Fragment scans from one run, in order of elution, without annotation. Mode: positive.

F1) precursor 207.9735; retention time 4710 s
m/z: 124.1667, 134.0951, 148.1336, 166.2078, 166.9040, 190.2236, 191.0638
I: 0.10, 0.31, 0.13, 0.36, 0.19, 1.00, 0.45

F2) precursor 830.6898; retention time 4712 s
m/z: 184.0280, 184.8890, 504.4082, 647.6714, 689.7965, 787.9802, 788.7084, 794.2039, 812.3740, 813.4071
I: 1.00, 0.02, 0.01, 0.01, 0.02, 0.02, 0.01, 0.01, 0.05, 0.03

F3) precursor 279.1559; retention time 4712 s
m/z: 95.0845, 109.0996, 121.0996, 123.1157, 149.0212, 201.0435, 205.9717, 207.9708, 219.0385, 261.1604
I: 0.27, 0.33, 0.26, 0.24, 1.00, 0.51, 0.25, 0.28, 0.57, 0.25

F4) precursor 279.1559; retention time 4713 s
m/z: 149.0083, 167.0773, 205.0769, 219.0710, 220.9700, 222.1115, 233.1773, 236.0688, 251.1835, 261.1242
I: 0.19, 0.11, 0.74, 0.34, 0.34, 0.14, 0.13, 0.09, 0.13, 1.00

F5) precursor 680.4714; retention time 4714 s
m/z: 595.0542, 603.5786, 620.3584, 622.0665, 624.4932, 645.5427, 659.4158, 662.5208, 663.4656, 671.3923
I: 0.12, 0.10, 0.24, 0.47, 0.73, 0.11, 0.13, 0.81, 1.00, 0.23

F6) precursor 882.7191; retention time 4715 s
m/z: 184.0267, 600.5438, 626.4956, 697.0659, 797.7948, 822.7141, 823.7738, 824.6716, 864.7819, 866.4409
I: 1.00, 0.08, 0.09, 0.08, 0.13, 0.15, 0.42, 0.16, 0.21, 0.07

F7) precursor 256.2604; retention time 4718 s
m/z: 196.1125, 197.1289, 198.1407, 199.1731, 211.2674, 214.1535, 220.1992, 221.1765, 238.1299, 239.1938
I: 0.41, 0.19, 0.23, 0.10, 0.11, 0.34, 0.11, 0.10, 1.00, 0.79

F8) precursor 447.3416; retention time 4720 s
m/z: 85.0977, 99.1367, 141.0729, 149.1207, 289.1635, 307.2154, 389.1743, 429.3913, 430.3990, 431.2222
I: 0.11, 0.09, 0.56, 0.07, 1.00, 0.23, 0.03, 0.13, 0.05, 0.05

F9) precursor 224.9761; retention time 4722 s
m/z: 133.9866, 137.0338, 151.1396, 165.1363, 179.0587, 182.0601, 183.0273, 206.1310, 207.1771, 208.1956
I: 0.13, 0.09, 0.18, 0.11, 0.42, 0.15, 0.09, 0.11, 1.00, 0.26

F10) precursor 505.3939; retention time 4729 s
m/z: 379.2520, 445.1774, 446.2892, 447.3034, 469.3764, 487.4246, 488.3517, 489.3133, 496.3231, 497.1773
I: 0.09, 0.47, 0.08, 0.37, 0.19, 1.00, 0.42, 0.13, 0.10, 0.26

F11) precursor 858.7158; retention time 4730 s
m/z: 183.9702, 184.9636, 186.1368, 478.4082, 797.8784, 798.6859, 799.7816, 810.7631, 841.2351, 842.0647
I: 1.00, 0.18, 0.06, 0.07, 0.09, 0.05, 0.08, 0.05, 0.60, 0.07

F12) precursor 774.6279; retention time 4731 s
m/z: 183.9982, 633.5820, 668.4536, 714.4807, 716.5989, 731.6362, 739.9451, 756.0869, 756.7627, 757.6342
I: 1.00, 0.03, 0.04, 0.04, 0.04, 0.10, 0.04, 0.07, 0.07, 0.10

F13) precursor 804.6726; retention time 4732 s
m/z: 184.0569, 591.4763, 621.7742, 663.6774, 744.3179, 745.9794, 746.6227, 780.9152, 786.6067, 787.6338
I: 1.00, 0.16, 0.05, 0.10, 0.11, 0.07, 0.07, 0.05, 0.27, 0.13

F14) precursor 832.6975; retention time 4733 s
m/z: 184.0612, 185.0727, 186.0232, 355.1187, 592.4016, 761.4211, 772.3564, 774.1615, 814.5204, 815.7286
I: 1.00, 0.23, 0.07, 0.26, 0.09, 0.06, 0.14, 0.12, 0.21, 0.47

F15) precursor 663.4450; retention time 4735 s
m/z: 439.1972, 495.2590, 551.3201, 607.3818, 663.4473
I: 0.13, 1.00, 0.70, 0.19, 0.02

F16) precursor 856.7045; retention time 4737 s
m/z: 183.9916, 574.7439, 592.5867, 627.6494, 796.5487, 798.2529, 813.7804, 837.9825, 838.7538, 839.6060
I: 1.00, 0.02, 0.02, 0.01, 0.04, 0.04, 0.01, 0.01, 0.08, 0.03

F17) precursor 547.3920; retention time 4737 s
m/z: 95.0845, 123.1148, 133.0843, 165.0884, 177.1113, 193.0100, 263.0132, 292.2306, 305.1339, 467.2115
I: 0.02, 0.02, 0.10, 0.04, 0.02, 0.14, 0.06, 0.03, 1.00, 0.03

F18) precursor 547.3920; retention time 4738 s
m/z: 305.1136, 323.0863, 417.2104, 435.2100, 487.1407, 489.1535, 528.5186, 529.5782, 530.4013, 538.6900
I: 1.00, 0.24, 0.10, 0.53, 0.10, 0.09, 0.03, 0.22, 0.44, 0.05

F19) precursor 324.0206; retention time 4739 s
m/z: 207.2058, 229.2662, 239.0560, 264.0383, 264.9436, 288.3535, 289.3071, 305.2046, 306.2704, 307.2131
I: 0.02, 0.02, 0.05, 1.00, 0.42, 0.02, 0.03, 0.08, 0.28, 0.12

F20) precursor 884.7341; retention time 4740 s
m/z: 184.0034, 799.9900, 813.3600, 824.7197, 825.7489, 826.9973, 848.5355, 855.1600, 866.6813, 867.5530
I: 1.00, 0.11, 0.09, 0.20, 0.16, 0.16, 0.12, 0.15, 0.22, 0.18

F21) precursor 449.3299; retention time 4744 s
m/z: 179.0326, 290.0318, 291.0432, 361.2790, 389.0423, 389.8331, 391.1041, 405.1645, 431.3202, 432.3486
I: 0.12, 0.11, 0.16, 0.10, 0.66, 0.10, 0.47, 0.09, 1.00, 0.21

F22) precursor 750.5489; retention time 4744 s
m/z: 184.0705, 185.0741, 186.0745, 314.8956, 316.8986, 361.2670, 387.2834, 398.9887, 399.9905, 400.9910
I: 1.00, 0.20, 0.07, 0.02, 0.05, 0.03, 0.05, 0.14, 0.13, 0.31

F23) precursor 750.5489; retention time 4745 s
m/z: 184.0285, 364.2654, 390.1999, 690.3650, 692.0995, 693.0504, 707.6089, 731.9974, 732.7555, 733.5687
I: 0.48, 0.46, 0.57, 0.29, 1.00, 0.59, 0.27, 0.34, 0.47, 0.44

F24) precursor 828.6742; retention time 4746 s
m/z: 184.0198, 309.3151, 600.4940, 646.1506, 767.9897, 768.6367, 769.6760, 801.5254, 810.0951, 811.3938
I: 1.00, 0.07, 0.05, 0.06, 0.05, 0.15, 0.22, 0.05, 0.10, 0.72

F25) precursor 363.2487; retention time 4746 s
m/z: 139.9950, 149.0212, 220.9440, 222.9739, 224.9751, 242.9411, 251.0427, 262.9908, 266.9987, 305.0372
I: 0.13, 0.38, 1.00, 0.17, 0.15, 0.80, 0.23, 0.45, 0.25, 0.27

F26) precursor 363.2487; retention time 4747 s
m/z: 99.0794, 149.0063, 247.0327, 265.1745, 302.9635, 303.9168, 305.0541, 307.1642, 345.2067, 346.1467
I: 0.29, 0.20, 1.00, 0.22, 0.47, 0.14, 0.40, 0.07, 0.45, 0.10

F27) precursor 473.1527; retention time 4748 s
m/z: 109.0997, 116.9665, 195.0332, 207.9626, 217.0384, 237.0800, 305.0881, 320.9626, 361.1512, 417.2134
I: 0.05, 0.17, 0.93, 0.05, 0.06, 0.40, 0.10, 0.12, 0.63, 1.00

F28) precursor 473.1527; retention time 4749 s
m/z: 236.9930, 363.0577, 413.1759, 414.1783, 415.0588, 417.2805, 429.1091, 430.3938, 454.3578, 455.3588
I: 0.50, 0.05, 0.13, 0.06, 0.17, 1.00, 0.07, 0.05, 0.10, 0.31

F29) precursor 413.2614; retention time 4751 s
m/z: 255.2051, 269.1388, 301.1633, 353.2178, 354.3759, 355.0827, 367.1451, 371.1980, 395.3480, 396.2536
I: 0.20, 0.18, 1.00, 0.34, 0.06, 0.19, 0.11, 0.14, 0.47, 0.15

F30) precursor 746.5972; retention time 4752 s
m/z: 184.0164, 547.3375, 605.6082, 660.8796, 686.3887, 687.8018, 703.5411, 727.8169, 728.6047, 729.5275
I: 1.00, 0.26, 0.40, 0.03, 0.07, 0.04, 0.05, 0.11, 0.13, 0.18

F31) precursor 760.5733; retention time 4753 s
m/z: 184.0125, 281.1791, 429.0662, 431.1009, 505.1591, 547.4176, 700.4728, 702.4576, 742.6643, 743.6521
I: 1.00, 0.08, 0.05, 0.07, 0.12, 0.14, 0.15, 0.13, 0.10, 0.16

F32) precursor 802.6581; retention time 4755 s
m/z: 183.9791, 516.5517, 538.5173, 729.1300, 742.5426, 743.6656, 759.6775, 784.2982, 784.9418, 785.8853
I: 1.00, 0.05, 0.04, 0.04, 0.05, 0.04, 0.05, 0.06, 0.17, 0.04

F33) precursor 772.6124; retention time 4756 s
m/z: 184.0130, 351.2828, 504.3673, 660.3246, 687.1998, 712.6157, 729.3497, 748.5271, 754.6757, 755.5190
I: 1.00, 0.06, 0.08, 0.10, 0.05, 0.17, 0.16, 0.05, 0.23, 0.07

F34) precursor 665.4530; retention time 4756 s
m/z: 440.2008, 441.2009, 495.2587, 496.2627, 497.2652, 548.8593, 552.3231, 553.3259, 566.8740, 609.3862
I: 0.12, 0.10, 0.12, 0.70, 1.00, 0.14, 0.30, 0.65, 0.06, 0.16

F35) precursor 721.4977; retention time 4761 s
m/z: 183.9991, 533.4838, 605.4635, 636.8481, 661.3362, 662.9346, 677.0876, 702.9302, 703.5549, 704.5182
I: 1.00, 0.11, 0.09, 0.10, 0.25, 0.15, 0.21, 0.25, 0.56, 0.26

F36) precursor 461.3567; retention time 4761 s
m/z: 97.1001, 137.9984, 149.0213, 161.9989, 179.0242, 222.9734, 223.9751, 224.9742, 403.2216, 459.1778
I: 0.09, 0.21, 0.49, 0.11, 0.36, 1.00, 0.27, 0.16, 0.08, 0.17

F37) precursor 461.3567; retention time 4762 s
m/z: 289.1183, 303.1955, 307.2039, 401.1387, 403.3135, 443.3394, 444.2822, 452.2136, 452.8459, 459.3322
I: 0.24, 0.13, 0.20, 0.51, 0.77, 1.00, 0.36, 0.10, 0.21, 0.12

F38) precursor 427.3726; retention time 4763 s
m/z: 95.0844, 101.0584, 111.0426, 121.1001, 129.0529, 137.1047, 139.1092, 185.1152, 300.9501, 312.9175
I: 0.05, 0.59, 1.00, 0.04, 0.48, 0.05, 0.06, 0.06, 0.04, 0.09

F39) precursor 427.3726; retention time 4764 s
m/z: 128.9709, 185.1220, 269.1153, 287.1553, 315.2820, 367.0622, 367.9671, 369.1937, 409.2738, 410.1612
I: 0.16, 0.04, 1.00, 0.27, 0.06, 0.11, 0.03, 0.03, 0.13, 0.06

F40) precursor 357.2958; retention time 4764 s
m/z: 115.0376, 224.9760, 266.9970, 273.9717, 287.0034, 296.9188, 314.9207, 315.0068, 315.1706, 332.9319
I: 1.00, 0.14, 0.16, 0.08, 0.38, 0.10, 0.19, 0.15, 0.10, 0.14

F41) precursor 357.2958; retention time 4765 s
m/z: 115.0413, 133.0357, 227.1323, 245.1294, 296.9734, 311.2606, 315.2010, 339.2534, 340.2215, 348.8148
I: 0.40, 0.39, 0.24, 1.00, 0.49, 0.22, 0.23, 0.80, 0.51, 0.22

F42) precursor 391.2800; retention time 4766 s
m/z: 113.1032, 148.9904, 166.9987, 260.2390, 261.1865, 279.1219, 331.1581, 333.1244, 373.2776, 374.1929
I: 0.29, 0.78, 0.19, 0.02, 0.19, 1.00, 0.03, 0.02, 0.08, 0.02

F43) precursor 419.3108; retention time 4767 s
m/z: 109.0998, 117.0686, 135.0788, 149.0212, 222.9710, 275.9698, 318.9621, 359.0410, 360.8343, 361.1664
I: 0.08, 0.08, 0.22, 1.00, 0.06, 0.07, 0.11, 0.07, 0.21, 0.08

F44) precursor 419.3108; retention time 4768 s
m/z: 127.0516, 149.0098, 273.8206, 275.0997, 293.1263, 307.1776, 359.0546, 361.1144, 401.2848, 402.1532
I: 0.46, 0.16, 0.04, 1.00, 0.40, 0.04, 0.14, 0.07, 0.29, 0.14

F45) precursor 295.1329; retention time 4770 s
m/z: 95.0845, 109.0998, 137.9985, 161.9986, 179.0239, 193.0286, 207.9722, 224.9753, 277.1912, 295.1369
I: 0.31, 0.61, 1.00, 0.35, 0.60, 0.45, 0.33, 0.74, 0.48, 0.34

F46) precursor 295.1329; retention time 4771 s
m/z: 179.0281, 234.9787, 237.0922, 249.2376, 252.1797, 253.2056, 259.2092, 263.2161, 277.1091, 278.0731
I: 0.12, 0.31, 0.40, 0.09, 0.09, 0.06, 0.06, 0.10, 1.00, 0.15

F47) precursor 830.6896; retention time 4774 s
m/z: 183.9798, 184.9679, 647.5919, 689.8502, 770.7107, 772.3202, 787.3744, 795.6981, 812.5802, 813.5286
I: 1.00, 0.02, 0.03, 0.02, 0.01, 0.01, 0.02, 0.02, 0.04, 0.03

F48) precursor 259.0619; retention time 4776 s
m/z: 184.9899, 199.1889, 201.0939, 213.1048, 215.1368, 217.0621, 223.0208, 231.1680, 241.1306, 242.2376
I: 0.14, 0.65, 0.11, 0.11, 0.07, 0.60, 0.09, 0.17, 1.00, 0.19

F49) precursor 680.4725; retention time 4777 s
m/z: 568.4185, 603.5610, 620.2761, 621.4166, 622.1702, 624.4888, 644.2287, 645.6951, 662.3725, 663.3813
I: 0.08, 0.08, 0.47, 0.19, 0.28, 0.70, 0.13, 0.11, 1.00, 0.98

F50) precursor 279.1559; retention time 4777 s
m/z: 95.0842, 109.0997, 121.0992, 149.0213, 201.0438, 205.9699, 218.9055, 219.0362, 222.9726, 261.2153
I: 0.21, 0.24, 0.23, 1.00, 0.25, 0.25, 0.37, 0.79, 0.31, 0.25

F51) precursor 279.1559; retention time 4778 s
m/z: 149.0836, 163.1717, 167.0844, 205.0423, 219.0403, 221.1370, 237.1742, 251.0686, 261.2084, 262.1949
I: 0.19, 0.07, 0.07, 0.85, 0.16, 0.14, 0.11, 0.07, 1.00, 0.11

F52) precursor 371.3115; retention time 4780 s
m/z: 101.0584, 111.0426, 116.9663, 129.0529, 133.0841, 195.0332, 285.0057, 285.9022, 355.0650, 371.3156
I: 0.30, 0.72, 0.21, 0.81, 0.22, 1.00, 0.42, 0.28, 0.27, 0.27

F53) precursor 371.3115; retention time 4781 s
m/z: 128.9795, 146.9913, 241.1007, 259.1178, 311.0411, 312.9563, 329.0664, 353.2221, 354.2667, 355.0496
I: 0.21, 0.24, 0.26, 1.00, 0.10, 0.03, 0.04, 0.19, 0.10, 0.55

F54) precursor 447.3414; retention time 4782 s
m/z: 99.1227, 141.0522, 289.0371, 307.2059, 359.0597, 387.1679, 387.9441, 389.0418, 429.3704, 430.2646
I: 0.10, 0.73, 1.00, 0.20, 0.03, 0.07, 0.03, 0.07, 0.22, 0.04

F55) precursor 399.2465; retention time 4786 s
m/z: 199.0180, 225.0278, 255.2046, 273.1501, 299.1412, 339.1456, 341.2066, 353.3139, 381.2870, 382.2983
I: 0.14, 0.02, 0.13, 0.05, 1.00, 0.04, 0.04, 0.02, 0.11, 0.03

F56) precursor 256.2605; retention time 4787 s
m/z: 142.1355, 196.1280, 198.0949, 211.1567, 213.1280, 214.0518, 226.2148, 238.2362, 239.1614, 256.2634
I: 0.07, 0.41, 0.11, 0.09, 0.08, 0.16, 0.07, 1.00, 0.49, 0.09

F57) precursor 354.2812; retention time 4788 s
m/z: 103.0578, 175.0869, 211.2215, 294.2733, 295.1963, 296.1522, 319.2423, 326.2412, 336.2243, 337.2965
I: 1.00, 0.83, 0.07, 0.14, 0.06, 0.05, 0.07, 0.05, 0.38, 0.64

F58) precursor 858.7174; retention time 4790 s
m/z: 184.0072, 184.9039, 369.3746, 594.5332, 620.4615, 717.8495, 798.7314, 800.2056, 840.7690, 841.6205
I: 1.00, 0.09, 0.03, 0.06, 0.04, 0.03, 0.06, 0.04, 0.19, 0.44

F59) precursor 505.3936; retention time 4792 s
m/z: 347.1082, 417.3178, 429.4124, 445.1836, 446.1646, 447.2488, 469.3121, 487.3313, 488.3532, 496.6602
I: 0.08, 0.20, 0.12, 0.43, 0.23, 0.26, 0.20, 1.00, 0.72, 0.51

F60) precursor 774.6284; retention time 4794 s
m/z: 166.0748, 184.0004, 561.3011, 617.6924, 714.4977, 729.5039, 731.5609, 738.6655, 756.4855, 757.2660
I: 0.03, 1.00, 0.03, 0.03, 0.13, 0.03, 0.08, 0.05, 0.09, 0.03

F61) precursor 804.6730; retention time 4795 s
m/z: 184.0512, 185.0505, 186.0932, 591.4891, 722.6410, 744.6177, 772.9994, 786.6421, 787.7004, 804.6715
I: 1.00, 0.06, 0.06, 0.18, 0.05, 0.10, 0.06, 0.26, 0.15, 0.64

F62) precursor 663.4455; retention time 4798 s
m/z: 439.1966, 495.2587, 551.3199, 607.3814, 663.4442
I: 0.13, 1.00, 0.70, 0.18, 0.02

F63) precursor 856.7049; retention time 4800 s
m/z: 183.9700, 592.5260, 796.3379, 797.8567, 813.4941, 837.8217, 838.8230, 839.7316, 847.7411, 856.7051
I: 1.00, 0.03, 0.02, 0.02, 0.02, 0.02, 0.05, 0.05, 0.02, 0.18

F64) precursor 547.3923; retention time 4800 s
m/z: 121.0632, 123.1155, 133.0839, 179.0257, 193.0102, 263.0153, 291.2260, 292.2351, 305.1338, 467.2144
I: 0.03, 0.02, 0.10, 0.03, 0.14, 0.08, 0.03, 0.03, 1.00, 0.05

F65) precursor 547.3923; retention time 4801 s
m/z: 305.1156, 323.0998, 417.3298, 435.2030, 487.2223, 488.1147, 489.1608, 529.4960, 530.4201, 538.4861
I: 1.00, 0.20, 0.07, 0.70, 0.10, 0.06, 0.09, 0.24, 0.46, 0.05

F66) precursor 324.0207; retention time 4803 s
m/z: 179.8270, 263.9953, 264.9905, 266.1942, 268.2977, 280.2144, 288.2520, 305.3322, 306.2608, 307.2244
I: 0.02, 1.00, 0.54, 0.05, 0.03, 0.03, 0.04, 0.06, 0.19, 0.08

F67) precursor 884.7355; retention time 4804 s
m/z: 184.0568, 602.6155, 800.0359, 821.3005, 824.4985, 848.6989, 853.5476, 865.8909, 866.8066, 867.7601
I: 1.00, 0.08, 0.08, 0.07, 0.21, 0.09, 0.07, 0.12, 0.26, 0.18

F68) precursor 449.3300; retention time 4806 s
m/z: 137.9985, 179.0243, 207.9628, 224.9760, 264.9807, 265.9829, 266.0023, 266.9818, 267.0054, 304.9401
I: 0.34, 0.70, 0.28, 0.45, 0.42, 0.28, 0.44, 1.00, 0.44, 0.49

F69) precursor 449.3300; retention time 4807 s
m/z: 179.0880, 290.1898, 291.1759, 389.0864, 391.0329, 405.2949, 421.3613, 431.3778, 432.4056, 441.0162
I: 0.15, 0.18, 0.27, 0.30, 0.96, 0.15, 0.13, 1.00, 0.40, 0.14

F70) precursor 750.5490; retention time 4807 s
m/z: 184.0707, 185.0740, 186.0754, 205.9609, 316.8986, 361.2663, 387.2834, 398.9895, 399.9917, 400.9911
I: 1.00, 0.20, 0.06, 0.04, 0.06, 0.03, 0.05, 0.14, 0.13, 0.31

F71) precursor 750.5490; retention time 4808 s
m/z: 184.0559, 364.2097, 387.1689, 390.3445, 690.1750, 691.9972, 693.0143, 731.7015, 732.5056, 733.6749
I: 0.48, 0.54, 0.30, 0.49, 0.55, 0.68, 0.79, 0.44, 1.00, 0.45

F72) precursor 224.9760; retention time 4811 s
m/z: 123.0863, 165.0357, 166.0456, 168.1530, 179.1028, 182.0623, 183.0678, 183.8833, 189.1254, 207.1624
I: 0.06, 0.26, 0.06, 0.22, 0.26, 0.15, 0.22, 0.07, 0.08, 1.00

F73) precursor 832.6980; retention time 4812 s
m/z: 184.0027, 185.0286, 355.1369, 491.2410, 594.5643, 649.7184, 772.6875, 774.5828, 814.7050, 815.7262
I: 1.00, 0.19, 0.19, 0.09, 0.09, 0.10, 0.15, 0.09, 0.40, 0.22

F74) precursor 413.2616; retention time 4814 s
m/z: 255.1287, 269.2451, 287.2575, 301.1096, 313.2394, 353.0641, 355.1049, 371.3099, 377.1782, 395.3013
I: 0.09, 0.15, 0.07, 1.00, 0.07, 0.19, 0.13, 0.08, 0.10, 0.39

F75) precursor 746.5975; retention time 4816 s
m/z: 184.0258, 547.3766, 605.6393, 685.7615, 686.6975, 687.7882, 703.4655, 728.0889, 728.8757, 729.7644
I: 1.00, 0.23, 0.38, 0.07, 0.06, 0.06, 0.07, 0.09, 0.25, 0.10

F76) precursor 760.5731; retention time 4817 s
m/z: 184.0122, 281.0695, 431.0721, 505.1939, 547.3770, 700.4497, 702.4049, 741.9707, 742.7318, 743.6101
I: 1.00, 0.06, 0.05, 0.08, 0.09, 0.08, 0.11, 0.04, 0.18, 0.10

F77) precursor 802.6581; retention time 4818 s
m/z: 183.9995, 520.5742, 573.3074, 655.5330, 718.7788, 742.6943, 744.6816, 759.4775, 784.1359, 785.0425
I: 1.00, 0.03, 0.02, 0.03, 0.02, 0.07, 0.07, 0.05, 0.06, 0.11

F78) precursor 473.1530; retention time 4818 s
m/z: 116.9665, 195.0332, 207.9682, 237.0797, 263.0435, 305.0894, 319.1042, 320.9611, 361.1512, 417.2133
I: 0.43, 1.00, 0.07, 0.10, 0.12, 0.39, 0.09, 0.08, 0.64, 0.29

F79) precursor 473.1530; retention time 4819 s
m/z: 237.0652, 363.0233, 388.1806, 412.8474, 415.3753, 417.2359, 431.2595, 454.5457, 455.3228, 456.3087
I: 0.61, 0.09, 0.06, 0.25, 0.08, 1.00, 0.09, 0.16, 0.47, 0.15

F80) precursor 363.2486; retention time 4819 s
m/z: 149.0213, 220.9441, 222.9739, 242.9413, 262.9908, 264.9967, 266.9982, 302.9725, 305.0370, 307.1055
I: 0.44, 0.47, 0.15, 0.74, 0.62, 0.14, 0.64, 0.18, 1.00, 0.16

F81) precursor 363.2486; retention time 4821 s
m/z: 148.9933, 195.1169, 247.1414, 265.1069, 303.0110, 304.0111, 305.1389, 307.2639, 345.2659, 346.1977
I: 0.25, 0.08, 1.00, 0.29, 0.51, 0.09, 0.39, 0.07, 0.55, 0.18

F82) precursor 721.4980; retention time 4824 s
m/z: 183.9997, 661.2294, 662.4387, 677.2870, 684.9812, 691.2378, 702.8146, 703.5935, 704.7542, 713.1841
I: 1.00, 0.51, 0.26, 0.27, 0.18, 0.22, 0.35, 0.59, 0.23, 0.16

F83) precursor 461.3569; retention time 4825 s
m/z: 95.0843, 109.0999, 137.9983, 149.0213, 179.0241, 207.9676, 222.9731, 223.9751, 224.9758, 459.1854
I: 0.09, 0.09, 0.12, 0.52, 0.30, 0.10, 1.00, 0.26, 0.18, 0.19

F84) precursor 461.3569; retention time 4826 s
m/z: 155.1684, 289.2418, 303.2466, 307.3092, 387.2453, 401.2121, 403.2106, 443.2106, 444.3038, 452.4184
I: 0.22, 0.40, 0.29, 0.24, 0.13, 0.48, 0.92, 1.00, 0.17, 0.15

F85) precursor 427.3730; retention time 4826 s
m/z: 101.0585, 111.0426, 121.0996, 129.0528, 185.1137, 207.9655, 234.1081, 300.9525, 312.9187, 324.3210
I: 0.77, 1.00, 0.06, 0.42, 0.06, 0.07, 0.05, 0.08, 0.12, 0.05

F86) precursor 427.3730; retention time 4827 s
m/z: 111.0481, 128.9399, 185.1006, 269.1173, 287.1833, 315.2619, 367.0854, 369.0497, 409.3625, 410.2937
I: 0.03, 0.14, 0.06, 1.00, 0.27, 0.08, 0.12, 0.04, 0.17, 0.08

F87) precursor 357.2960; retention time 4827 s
m/z: 115.0375, 207.9678, 224.9747, 266.9933, 287.0027, 296.9159, 314.9244, 315.0076, 315.1667, 332.9326
I: 1.00, 0.11, 0.12, 0.10, 0.32, 0.19, 0.11, 0.12, 0.10, 0.15

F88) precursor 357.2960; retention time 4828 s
m/z: 113.1502, 114.9280, 133.0886, 227.1414, 245.0793, 265.2987, 283.1438, 297.0717, 339.1983, 340.0897
I: 0.13, 0.40, 0.13, 0.12, 1.00, 0.20, 0.09, 0.23, 0.86, 0.25

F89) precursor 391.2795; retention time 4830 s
m/z: 113.0540, 148.9717, 167.0073, 261.1303, 279.1048, 331.1942, 333.2169, 347.3835, 373.2304, 374.1920
I: 0.27, 0.86, 0.18, 0.17, 1.00, 0.03, 0.02, 0.01, 0.07, 0.03

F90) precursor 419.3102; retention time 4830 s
m/z: 133.0837, 135.0790, 149.0212, 179.0237, 266.9815, 275.9706, 318.9643, 359.0412, 360.8339, 361.1679
I: 0.07, 0.20, 1.00, 0.06, 0.07, 0.07, 0.10, 0.07, 0.33, 0.12

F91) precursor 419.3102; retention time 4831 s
m/z: 85.1151, 127.1129, 148.9905, 275.1066, 293.2384, 359.1021, 361.1476, 377.2693, 401.2994, 402.2908
I: 0.08, 0.45, 0.14, 1.00, 0.41, 0.14, 0.11, 0.04, 0.34, 0.14

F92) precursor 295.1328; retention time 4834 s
m/z: 95.0840, 109.0998, 116.9665, 137.9985, 161.9977, 179.0245, 193.0282, 222.9741, 224.9740, 277.2026
I: 0.40, 0.49, 0.36, 0.81, 0.51, 1.00, 0.37, 0.36, 0.38, 0.55

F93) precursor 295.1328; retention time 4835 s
m/z: 179.1175, 193.0752, 207.1286, 235.0583, 237.1375, 249.2892, 253.1208, 259.2202, 277.1420, 278.2962
I: 0.16, 0.08, 0.16, 0.21, 0.26, 0.14, 0.18, 0.07, 1.00, 0.17

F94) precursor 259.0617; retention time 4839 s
m/z: 175.1661, 199.0894, 200.0643, 203.1877, 213.1674, 217.1999, 231.2371, 241.1503, 242.1479, 251.1229
I: 0.11, 0.50, 0.11, 0.12, 0.22, 0.29, 0.10, 1.00, 0.26, 0.12

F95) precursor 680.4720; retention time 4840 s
m/z: 620.3136, 621.9708, 622.8807, 624.2825, 638.2091, 644.4087, 645.3231, 651.2354, 662.5246, 663.4988
I: 0.15, 0.36, 0.15, 0.45, 0.08, 0.16, 0.08, 0.09, 0.88, 1.00

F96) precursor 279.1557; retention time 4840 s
m/z: 95.0843, 109.0998, 149.0212, 182.9891, 206.9704, 218.9046, 219.0363, 222.9734, 261.1642, 261.2155
I: 0.23, 0.25, 1.00, 0.17, 0.26, 0.28, 0.64, 0.21, 0.18, 0.29

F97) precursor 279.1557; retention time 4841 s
m/z: 121.1003, 149.1766, 166.9393, 195.2333, 205.1098, 218.9962, 221.0914, 233.2283, 261.2263, 262.1472
I: 0.13, 0.19, 0.18, 0.16, 0.85, 0.22, 0.21, 0.33, 1.00, 0.39

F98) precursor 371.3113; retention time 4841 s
m/z: 101.0583, 106.0849, 111.0425, 116.9663, 129.0528, 133.0837, 195.0330, 285.0057, 285.9027, 355.0647
I: 0.36, 0.12, 0.72, 0.25, 0.62, 0.20, 1.00, 0.35, 0.26, 0.13

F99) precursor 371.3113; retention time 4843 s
m/z: 128.9866, 147.0019, 241.1673, 259.1603, 268.2803, 310.9267, 329.1493, 353.2753, 354.2311, 355.0873
I: 0.20, 0.21, 0.30, 1.00, 0.04, 0.10, 0.03, 0.19, 0.13, 0.58

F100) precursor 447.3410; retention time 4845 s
m/z: 141.0471, 149.0323, 289.0569, 307.1913, 387.1776, 403.4836, 404.2110, 429.2611, 430.3299, 431.0639
I: 0.48, 0.06, 1.00, 0.23, 0.11, 0.03, 0.04, 0.22, 0.07, 0.03

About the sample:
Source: Homo sapiens
MS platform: LTQ Orbitrap Velos
Preparation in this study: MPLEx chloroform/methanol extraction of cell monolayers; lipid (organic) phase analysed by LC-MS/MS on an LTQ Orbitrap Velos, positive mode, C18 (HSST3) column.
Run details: extract: MPLEx chloroform/methanol, organic phase (lipids); material: cultured lung cells, lipid extract; method: lipidomics LC-MS/MS, positive mode, C18 column, LTQ Orbitrap Velos; strain: Calu-3; treatment: pandemic H1N1 influenza virus (Cal04); time: 0 h
Data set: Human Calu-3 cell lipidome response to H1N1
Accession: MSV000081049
